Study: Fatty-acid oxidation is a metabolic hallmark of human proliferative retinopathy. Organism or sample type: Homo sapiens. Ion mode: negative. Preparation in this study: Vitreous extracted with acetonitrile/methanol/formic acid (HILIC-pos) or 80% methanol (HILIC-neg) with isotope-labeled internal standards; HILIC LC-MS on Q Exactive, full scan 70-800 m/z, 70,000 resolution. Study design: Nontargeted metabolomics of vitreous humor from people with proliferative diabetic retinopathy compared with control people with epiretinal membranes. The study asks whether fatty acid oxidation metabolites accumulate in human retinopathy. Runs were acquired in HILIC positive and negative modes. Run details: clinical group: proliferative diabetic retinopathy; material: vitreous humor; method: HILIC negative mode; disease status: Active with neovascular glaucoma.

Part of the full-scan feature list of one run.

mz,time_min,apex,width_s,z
175.043,2.73,4.0e7,19,1
198.075,2.74,7.9e6,6,1
142.020,2.74,2.4e6,5,-
89.024,2.74,2.2e6,3,-
176.043,2.76,2.2e6,46,1
94.981,2.76,1.9e6,2,-
102.056,2.79,1.7e6,2,-
113.022,2.80,1.9e6,4,-
99.006,2.83,2.0e6,4,-
102.056,2.83,3.8e6,3,1
102.056,2.85,3.5e6,3,-
99.006,2.85,1.9e6,1,-
184.059,2.86,2.0e6,6,1
193.054,2.86,7.4e6,74,1
207.069,2.87,1.7e7,73,1
285.101,2.87,2.7e6,46,1
141.017,2.89,2.4e8,5,-
99.006,2.89,2.0e6,2,-
116.072,2.91,1.6e6,7,-
113.022,2.92,2.8e6,7,-
141.011,2.92,2.2e6,4,1
113.022,2.95,2.7e6,3,-
141.012,2.96,2.4e6,6,-
148.044,2.98,5.7e6,6,1
230.047,2.99,4.6e6,6,-
113.022,3.00,2.9e6,4,-
99.006,3.00,2.3e6,13,-
127.001,3.03,6.4e6,13,-
141.012,3.03,3.3e6,7,-
113.022,3.03,2.6e6,3,-
88.040,3.04,2.5e6,2,-
164.072,3.05,2.1e7,6,-
246.075,3.05,1.0e7,6,1
127.001,3.05,6.2e6,1,-
165.075,3.06,2.0e6,6,-
328.078,3.07,1.8e6,6,-
127.001,3.08,6.9e6,5,-
88.040,3.08,6.1e6,3,-
113.022,3.08,2.4e6,1,1
283.264,3.08,1.8e6,6,-
88.040,3.11,6.9e6,2,1
141.011,3.12,3.8e6,6,-
170.044,3.13,7.2e6,7,1
255.233,3.13,1.9e6,7,1
88.040,3.15,5.4e6,3,-
141.011,3.16,4.6e6,6,-
99.006,3.18,2.2e6,6,-
113.022,3.22,2.4e6,4,-
99.006,3.23,2.0e6,2,-
248.973,3.25,1.1e7,177,1
129.056,3.25,4.1e6,2,-
141.017,3.26,5.1e8,59,-
305.023,3.26,5.5e7,51,1
223.020,3.26,4.6e7,55,-
387.026,3.26,3.9e7,48,1
127.001,3.26,7.4e6,9,-
633.038,3.26,6.3e6,25,1
263.012,3.26,2.6e6,61,-
211.059,3.26,1.8e6,5,1
469.029,3.26,2.1e7,31,1
551.032,3.26,1.2e7,25,1
427.019,3.26,3.1e6,56,-
715.042,3.26,2.5e6,24,-
203.083,3.26,2.4e6,6,-
129.056,3.29,4.0e6,4,1
141.011,3.29,4.0e6,7,-
141.022,3.29,3.3e6,24,-
127.001,3.30,7.7e6,2,1
115.040,3.32,1.9e6,7,-
143.021,3.34,4.5e6,19,-
141.023,3.34,4.0e6,58,-
113.022,3.34,2.1e6,2,-
291.007,3.38,1.6e6,54,-
142.020,3.38,2.3e7,59,-
224.023,3.38,3.2e6,54,-
141.024,3.39,3.1e6,2,-
166.018,3.39,2.0e6,4,-
509.022,3.39,1.8e6,35,-
145.062,3.39,1.7e6,1,-
141.012,3.40,4.3e6,12,1
143.021,3.40,4.3e6,30,-
345.016,3.42,4.2e6,58,-
141.012,3.43,4.2e6,3,-
118.051,3.45,3.1e6,2,-
127.051,3.47,2.3e6,2,-
141.011,3.48,3.3e6,4,-
473.074,3.49,3.0e6,6,-
555.079,3.49,1.9e6,6,1
141.012,3.50,3.4e6,3,-
113.022,3.50,3.2e6,2,-
117.056,3.50,4.6e6,2,-
145.062,3.51,4.9e7,6,1
227.065,3.51,2.5e7,6,1
309.068,3.51,5.7e6,6,1
391.071,3.51,4.4e6,6,1
127.051,3.51,3.5e6,3,1
118.051,3.51,8.4e6,6,-
200.054,3.51,6.3e6,6,1
117.056,3.54,4.9e6,3,-
113.022,3.54,3.2e6,2,-
141.012,3.55,3.7e6,4,-
117.056,3.56,5.5e6,1,-
117.056,3.57,4.9e6,1,-
262.070,3.58,2.4e6,6,-
124.007,3.59,6.9e6,6,1
141.012,3.59,3.4e6,5,-
99.006,3.59,2.7e6,38,-
180.067,3.60,6.5e6,6,1
117.056,3.60,5.7e6,7,-
113.022,3.60,3.7e6,6,-
199.059,3.60,2.4e6,12,-
124.991,3.64,2.0e6,3,-
103.040,3.65,4.9e6,2,-
141.012,3.65,3.5e6,7,1
113.022,3.66,3.0e6,2,1
124.991,3.66,1.9e6,1,-
124.991,3.69,2.0e6,2,-
141.012,3.70,3.7e6,8,-
407.281,3.70,1.9e6,25,-
181.010,3.70,2.3e6,63,-
103.040,3.72,1.2e7,4,-
124.991,3.72,2.4e6,2,-
141.012,3.74,3.2e6,8,-
89.024,3.75,1.9e6,3,-
173.104,3.75,3.0e6,8,-
511.328,3.75,1.9e6,25,1
103.040,3.76,1.3e7,2,-
131.046,3.78,2.2e6,3,-
89.024,3.79,1.0e7,2,-
131.046,3.79,1.8e6,2,-
185.043,3.81,6.9e6,11,-
89.024,3.81,1.9e7,1,-
141.012,3.82,2.8e6,9,-
80.917,3.82,2.4e6,3,-
78.919,3.82,2.3e6,1,-
103.040,3.82,1.7e7,6,1
154.062,3.82,6.0e6,5,1
141.012,3.83,2.4e6,8,-
78.919,3.83,2.7e6,1,-
127.001,3.84,6.4e6,4,-
89.024,3.84,4.8e7,2,-
186.038,3.85,3.7e6,4,1
78.919,3.85,3.2e6,3,-
89.024,3.86,8.1e7,2,-
80.917,3.86,3.5e6,4,-
104.035,3.87,4.7e6,2,-
417.037,3.87,2.1e6,4,-
171.028,3.88,3.6e7,8,1
148.980,3.88,2.7e6,1,-
253.031,3.88,2.6e6,6,1
335.034,3.88,2.6e6,5,1
90.028,3.88,3.5e6,3,-
78.919,3.89,2.5e6,2,-
216.049,3.89,1.9e6,3,1
280.979,3.89,1.8e6,5,-
215.054,3.89,3.0e6,6,1
201.038,3.90,6.4e7,2,1
541.338,3.90,2.2e6,2,1
89.024,3.90,2.2e8,2,-
301.096,3.90,4.8e6,1,1
315.112,3.90,2.3e6,1,-
116.972,3.91,1.9e7,6,1
148.980,3.91,4.3e6,2,-
92.928,3.92,1.8e7,2,-
248.973,3.92,5.9e6,35,-
78.919,3.92,3.2e6,2,-
80.917,3.93,3.7e6,2,-
160.062,3.93,2.8e6,2,1
134.895,3.93,2.0e6,2,-
92.928,3.93,3.3e7,1,-
96.922,3.93,4.7e6,2,-
151.007,3.93,2.9e6,1,1
89.024,3.94,3.0e8,4,1
142.020,3.94,5.6e6,2,-
218.103,3.95,9.3e6,4,1
146.983,3.95,1.5e7,7,1
90.028,3.95,1.1e7,1,-
270.798,3.95,3.2e6,8,-
266.804,3.96,3.3e6,8,-
89.024,3.96,3.3e8,2,1
90.028,3.96,1.1e7,2,-
118.970,3.96,3.8e6,2,-
268.801,3.96,5.2e6,8,-
126.020,3.98,2.8e6,2,-
92.928,3.98,6.2e7,1,-
293.034,3.98,6.1e7,3,1
187.042,3.98,8.7e6,5,1
144.030,3.98,2.3e6,2,-
235.028,3.98,1.7e6,4,-
89.027,3.99,2.2e6,2,-
221.012,3.99,1.2e8,4,1
152.884,3.99,6.0e6,14,-
222.012,3.99,4.4e6,4,-
210.842,3.99,2.7e6,14,-
186.046,3.99,2.4e6,5,1
92.928,3.99,7.0e7,2,-
128.035,3.99,2.2e7,2,1
150.887,3.99,6.4e6,14,-
189.041,3.99,4.0e6,6,1
208.845,3.99,2.1e6,14,-
298.990,4.00,3.4e7,4,1
313.005,4.00,2.8e6,4,1
96.922,4.00,8.3e6,4,-
126.020,4.00,4.3e6,3,1
144.030,4.00,3.4e6,3,1
263.023,4.01,7.6e6,3,1
148.991,4.01,6.2e6,3,1
226.969,4.02,6.0e6,4,-
304.946,4.02,3.9e6,4,-
89.024,4.02,1.4e8,2,1
146.983,4.02,2.9e6,2,-
364.913,4.02,1.8e6,5,-
154.881,4.03,2.0e6,9,-
94.925,4.03,5.5e7,1,-
96.922,4.04,9.6e6,3,-
94.925,4.05,5.4e7,4,-
89.024,4.06,4.4e7,3,-
92.928,4.07,7.8e7,3,-
232.925,4.09,3.2e6,8,-
154.947,4.10,1.9e6,4,-
103.040,4.10,1.8e6,3,-
172.958,4.10,6.0e6,7,-
154.881,4.10,1.8e6,2,-
146.046,4.10,5.3e6,7,-
89.024,4.11,3.5e7,6,1
96.922,4.11,7.7e6,2,-
261.057,4.13,2.5e6,10,-
94.925,4.15,2.7e7,2,-
208.935,4.15,2.2e7,6,-
210.932,4.15,8.6e6,6,-
286.912,4.15,2.7e6,8,-
209.934,4.15,2.1e6,7,-
119.035,4.15,1.6e6,6,1
247.041,4.17,1.9e7,8,1
134.895,4.17,1.6e6,1,-
129.019,4.18,1.2e7,3,1
191.020,4.18,7.5e6,3,1
118.970,4.19,5.2e6,8,1
286.912,4.19,2.5e6,1,-
232.925,4.19,2.4e6,1,-
89.024,4.20,2.3e7,1,-
172.958,4.20,5.7e6,1,-
186.974,4.20,2.9e6,1,-
129.019,4.22,4.0e6,3,-
171.028,4.24,1.8e6,9,-
142.020,4.26,1.1e7,33,-
113.022,4.26,2.3e6,2,-
141.011,4.26,1.8e6,6,-
305.023,4.26,1.2e7,17,-
141.022,4.26,1.9e6,15,-
89.024,4.27,9.8e6,3,-
141.023,4.27,2.0e6,32,-
196.073,4.28,3.1e6,5,1
181.009,4.28,1.7e6,36,-
113.022,4.29,2.3e6,6,-
223.020,4.30,1.4e7,25,-
469.030,4.30,2.0e6,12,1
387.026,4.31,5.6e6,16,1
141.017,4.32,2.4e8,34,1
127.001,4.32,6.2e6,27,1
105.019,4.33,2.2e6,2,-
485.313,4.34,1.7e6,29,-
511.328,4.35,4.0e6,29,-
407.281,4.35,3.4e6,29,-
105.019,4.35,2.1e6,2,-
99.006,4.35,2.6e6,11,-
141.012,4.39,1.7e6,8,-
113.022,4.40,2.3e6,6,-
145.098,4.41,3.0e6,2,-
89.024,4.42,5.9e6,2,-
136.033,4.42,2.6e6,2,-
89.024,4.43,5.7e6,2,-
217.033,4.44,3.2e6,4,1
135.030,4.45,6.4e7,5,1
89.024,4.45,5.8e6,5,-
145.098,4.49,7.0e6,10,1
227.101,4.50,2.5e6,9,1
165.040,4.52,6.7e6,6,1
433.297,4.58,2.8e6,30,1
195.051,4.58,1.8e6,11,1
113.022,4.58,1.7e6,5,-
94.981,4.63,1.7e6,5,-
175.043,4.63,4.2e7,28,-
207.069,4.63,1.8e7,32,1
193.054,4.63,1.0e7,31,1
285.101,4.63,3.2e6,32,-
127.001,4.65,4.0e6,4,-
89.024,4.66,4.8e6,2,-
176.043,4.66,2.1e6,30,-
271.085,4.66,2.0e6,30,-
175.025,4.67,3.1e6,1,1
113.022,4.68,1.7e6,6,-
127.001,4.70,3.7e6,3,-
176.047,4.70,2.8e6,30,-
145.014,4.71,4.7e6,4,1
89.024,4.72,4.8e6,2,-
186.974,4.73,4.8e6,6,-
87.009,4.73,3.9e6,2,-
142.020,4.73,5.5e6,5,-
175.017,4.75,3.3e6,3,1
98.972,4.75,2.2e6,1,-
99.006,4.76,3.0e6,4,-
87.009,4.77,6.7e6,3,-
177.029,4.77,5.2e6,3,-
98.972,4.77,3.5e6,2,-
175.017,4.77,3.5e6,3,1
96.976,4.77,4.3e6,4,-
174.954,4.77,2.4e6,4,-
173.009,4.80,2.8e6,8,1
129.019,4.80,1.8e6,6,1
190.036,4.82,1.8e6,11,-
142.020,4.83,4.7e6,4,-
129.019,4.83,1.7e6,4,-
89.024,4.83,3.8e6,2,-
94.981,4.83,2.4e6,15,-
99.009,4.83,1.7e6,11,-
175.033,4.85,3.8e6,14,-
361.013,4.85,1.7e6,11,-
89.024,4.86,2.4e6,1,-
87.009,4.87,7.9e6,9,1
176.028,4.87,3.6e7,14,1
115.004,4.87,3.6e7,14,1
71.014,4.87,2.0e6,11,1
373.039,4.88,1.7e6,8,-
175.025,4.88,5.3e8,14,-
257.028,4.88,3.8e6,10,1
89.024,4.88,3.4e6,2,-
94.981,4.90,2.3e6,2,-
89.024,4.91,3.6e6,2,-
175.019,4.92,4.4e6,3,-
175.018,4.92,4.2e6,6,-
142.020,4.92,4.7e6,4,-
94.981,4.92,2.7e6,3,-
87.009,4.95,5.5e6,1,-
94.981,4.95,2.7e6,3,-
142.020,4.96,4.6e6,4,-
89.024,4.96,3.5e6,2,-
87.009,4.97,4.0e6,2,-
89.024,5.01,4.0e6,4,-
87.009,5.01,3.2e6,2,-
142.020,5.03,4.6e6,3,-
89.024,5.03,4.5e6,2,-
94.981,5.03,3.7e6,3,-
175.043,5.03,4.6e7,44,1
207.069,5.03,1.7e7,19,1
193.054,5.03,1.0e7,18,1
186.974,5.03,6.9e6,35,-
87.009,5.03,3.4e6,2,-
285.101,5.03,2.7e6,18,-
96.976,5.03,2.4e6,4,-
176.043,5.03,2.4e6,17,1
271.085,5.03,1.9e6,16,-
142.020,5.06,4.3e6,5,-
89.024,5.08,4.5e6,6,-
99.007,5.11,2.2e6,1,1
98.972,5.13,1.7e6,1,-
89.024,5.14,4.5e6,4,-
142.020,5.14,3.6e6,2,-
115.004,5.15,1.9e6,8,-
98.972,5.17,3.1e6,2,-
173.009,5.17,1.0e7,61,-
188.969,5.19,1.8e6,17,-
89.024,5.21,4.3e6,1,-
174.954,5.22,6.5e6,16,-
96.976,5.22,6.1e6,17,-
98.972,5.22,4.3e6,4,-
176.949,5.22,2.2e6,9,-
167.021,5.25,2.5e7,7,1
98.972,5.25,3.6e6,2,-
89.024,5.30,4.3e6,4,-
142.020,5.30,3.2e6,4,-
99.006,5.31,2.2e6,6,-
89.024,5.32,4.0e6,4,-
142.020,5.38,3.0e6,5,-
87.009,5.38,4.7e6,36,-
89.024,5.38,3.9e6,10,-
142.020,5.42,2.7e6,3,-
99.006,5.42,2.3e6,3,-
96.976,5.49,2.1e6,2,-
96.976,5.51,1.9e6,1,-
99.006,5.52,1.8e6,4,-
96.976,5.53,1.9e6,1,-
142.021,5.56,2.1e6,1,-
96.976,5.56,1.9e6,1,-
96.976,5.57,1.8e6,2,-
99.006,5.58,1.8e6,3,-
96.976,5.60,1.7e6,7,-
89.024,5.61,3.5e6,7,-
142.020,5.62,2.5e6,7,-
99.006,5.63,1.7e6,2,-
87.009,5.70,4.1e6,3,-
87.009,5.74,3.7e6,21,-
142.020,5.77,2.1e6,3,-
142.020,5.84,2.0e6,4,-
156.991,5.86,2.8e6,82,-
142.020,5.87,1.9e6,5,-
142.020,5.93,1.8e6,13,-
87.009,6.12,1.9e6,3,-
89.024,6.14,2.4e6,4,-
89.024,6.18,2.4e6,2,-
